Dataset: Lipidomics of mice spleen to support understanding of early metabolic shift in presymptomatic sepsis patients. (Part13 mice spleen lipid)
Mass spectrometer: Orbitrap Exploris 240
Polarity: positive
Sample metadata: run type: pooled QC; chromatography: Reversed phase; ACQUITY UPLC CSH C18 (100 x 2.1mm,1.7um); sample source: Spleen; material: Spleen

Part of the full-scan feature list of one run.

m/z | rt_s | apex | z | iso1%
1172.377 | 884 | 9.4e5 | 1 | 79
1000.291 | 884 | 8.2e5 | 1 | 63
966.263 | 885 | 4.3e6 | 1 | 82
996.309 | 885 | 1.9e6 | 1 | 96
1417.278 | 886 | 6.1e6 | - | -
1420.275 | 886 | 4.2e6 | - | -
1064.426 | 886 | 1.5e6 | 1 | 99
1024.309 | 886 | 5.7e5 | 1 | 86
1372.381 | 886 | 4.6e6 | - | -
1473.339 | 886 | 2.5e6 | 1 | 120
846.293 | 886 | 1.4e6 | - | -
1422.274 | 886 | 1.2e6 | - | -
847.293 | 886 | 1.2e6 | - | -
848.292 | 886 | 1.1e6 | 1 | 43
670.634 | 886 | 7.0e5 | - | -
1427.447 | 886 | 5.7e5 | 1 | 79
715.545 | 886 | 4.8e5 | - | -
663.533 | 887 | 3.3e6 | 1 | 44
1272.129 | 887 | 2.5e6 | 1 | 80
1309.385 | 887 | 2.1e6 | 1 | 118
607.566 | 887 | 1.6e6 | 1 | 45
1308.383 | 887 | 1.6e6 | - | -
1425.448 | 887 | 7.3e5 | - | -
684.650 | 887 | 6.7e5 | - | -
341.305 | 887 | 6.6e5 | - | -
1487.264 | 888 | 6.2e5 | 1 | 87
1342.277 | 888 | 5.6e5 | 1 | 70
680.480 | 888 | 5.1e5 | - | -
1463.230 | 888 | 5.1e6 | 1 | 58
1234.322 | 890 | 8.5e5 | 1 | 78
1486.259 | 890 | 6.1e5 | - | -
1369.183 | 890 | 5.5e6 | 1 | 112
1368.184 | 890 | 3.6e6 | - | -
1249.235 | 890 | 1.7e6 | 1 | 113
1247.369 | 890 | 8.2e5 | 1 | 104
1308.305 | 890 | 7.1e5 | - | -
1213.286 | 890 | 6.4e5 | - | -
1290.421 | 891 | 4.9e6 | 1 | 106
1304.431 | 891 | 3.9e6 | 1 | 104
1425.247 | 891 | 3.1e6 | 1 | 109
1263.198 | 891 | 2.5e6 | 1 | 109
1263.587 | 891 | 2.5e6 | 1 | 103
1424.245 | 891 | 2.2e6 | - | -
1160.183 | 891 | 2.1e6 | 1 | 91
203.086 | 891 | 1.9e6 | - | -
1159.182 | 891 | 1.7e6 | - | -
1285.323 | 891 | 1.6e6 | 1 | 51
1186.305 | 891 | 1.6e6 | 1 | 93
1303.420 | 891 | 1.5e6 | - | -
1429.351 | 891 | 1.3e6 | 1 | 104
359.029 | 891 | 1.3e6 | 1 | 28
1185.309 | 891 | 1.2e6 | - | -
1310.303 | 891 | 1.0e6 | 1 | 98
1289.408 | 891 | 9.7e5 | - | -
1250.360 | 891 | 9.0e5 | - | -
1176.212 | 891 | 6.7e5 | 1 | 62
852.250 | 891 | 5.9e5 | - | -
315.603 | 891 | 5.3e5 | - | -
1321.561 | 891 | 5.1e5 | - | -
1443.304 | 891 | 4.9e5 | - | -
316.353 | 891 | 4.8e5 | - | -
1263.543 | 892 | 2.7e6 | 1 | 105
1328.319 | 892 | 1.7e6 | - | -
1465.229 | 892 | 1.7e6 | 1 | 34
355.070 | 892 | 1.2e6 | 1 | 27
998.292 | 892 | 8.7e5 | - | -
1428.351 | 892 | 7.8e5 | - | -
907.260 | 892 | 7.5e5 | - | -
526.431 | 892 | 5.4e5 | - | -
268.978 | 892 | 5.1e5 | - | -
997.310 | 892 | 8.2e5 | - | -
1204.345 | 893 | 9.1e5 | 1 | 120
1483.382 | 893 | 8.0e5 | 1 | 90
1354.244 | 893 | 5.7e5 | 1 | 85
916.254 | 893 | 5.2e5 | 2 | 153
1278.332 | 894 | 5.0e6 | 1 | 118
1335.396 | 894 | 2.3e6 | - | -
1334.395 | 894 | 1.7e6 | - | -
1036.340 | 894 | 1.6e6 | 1 | 81
1482.382 | 894 | 5.2e5 | - | -
918.754 | 894 | 5.3e5 | - | -
650.645 | 895 | 6.0e6 | 1 | 46
672.627 | 895 | 4.3e6 | 1 | 44
1413.373 | 895 | 1.8e6 | - | -
632.634 | 895 | 1.7e6 | 1 | 56
723.734 | 895 | 1.6e6 | 1 | 56
1416.374 | 895 | 9.4e5 | - | -
688.601 | 895 | 5.3e5 | - | -
1132.294 | 895 | 5.1e5 | 1 | 60
1159.363 | 896 | 9.3e5 | 1 | 89
1158.362 | 896 | 8.0e5 | - | -
919.299 | 896 | 7.1e5 | 1 | 85
918.300 | 896 | 6.2e5 | - | -
1364.279 | 897 | 4.8e6 | 1 | 133
758.670 | 897 | 2.4e6 | 1 | 48
744.654 | 897 | 1.9e6 | 1 | 45
732.617 | 897 | 1.3e6 | 1 | 45
800.716 | 897 | 6.8e5 | 1 | 55
1336.248 | 897 | 5.1e5 | 1 | 130
739.551 | 897 | 4.8e5 | - | -
